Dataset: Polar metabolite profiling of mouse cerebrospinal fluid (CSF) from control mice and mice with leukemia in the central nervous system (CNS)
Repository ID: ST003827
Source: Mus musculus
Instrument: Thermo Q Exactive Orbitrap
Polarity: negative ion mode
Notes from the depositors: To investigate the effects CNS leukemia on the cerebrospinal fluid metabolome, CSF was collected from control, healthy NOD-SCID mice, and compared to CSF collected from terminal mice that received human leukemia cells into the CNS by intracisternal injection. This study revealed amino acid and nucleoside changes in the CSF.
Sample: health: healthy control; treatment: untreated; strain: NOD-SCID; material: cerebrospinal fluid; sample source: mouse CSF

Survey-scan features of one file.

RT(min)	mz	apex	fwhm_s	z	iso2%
11.77	337.041	1.2e6	11	-	-
11.77	343.031	1.1e6	13	-	-
11.77	485.059	5.8e5	8	-	-
11.77	365.055	5.6e5	8	-	-
11.77	354.068	4.6e5	14	-	-
11.79	441.051	1.5e6	10	-	-
11.80	187.025	3.7e6	18	-	-
11.80	362.085	1.9e6	16	1	-
11.80	406.044	1.9e6	10	-	-
11.80	443.014	1.9e6	10	1	-
11.80	211.034	1.6e6	14	-	-
11.80	409.044	1.5e6	8	-	-
11.80	377.014	1.4e6	7	-	-
11.80	497.059	1.3e6	6	-	-
11.80	280.039	8.8e5	8	-	-
11.80	383.064	8.4e5	8	-	-
11.80	367.033	6.5e5	8	-	-
11.80	481.065	6.4e5	10	-	-
11.80	165.031	5.3e5	8	-	-
11.80	396.047	5.0e5	10	-	-
11.80	234.030	4.9e5	5	-	-
11.80	398.047	4.9e5	6	-	-
11.80	301.057	4.8e5	20	-	-
11.82	403.053	1.3e6	13	-	-
11.82	336.058	2.9e6	24	1	-
11.82	235.027	1.5e6	16	-	-
11.82	89.010	6.5e5	6	-	-
11.82	307.029	5.9e5	8	-	-
11.84	605.004	2.0e6	4	-	-
11.85	321.985	5.0e6	5	-	-
11.85	138.020	5.0e6	6	-	-
11.85	362.993	4.6e6	3	-	-
11.85	175.025	4.4e6	6	-	-
11.85	110.970	4.0e6	6	-	-
11.85	122.991	3.8e6	6	-	-
11.85	275.013	3.6e6	3	1	18
11.85	200.965	2.3e6	6	-	-
11.85	510.957	2.1e6	4	-	-
11.85	321.009	1.9e6	3	-	-
11.85	164.057	1.6e6	6	-	-
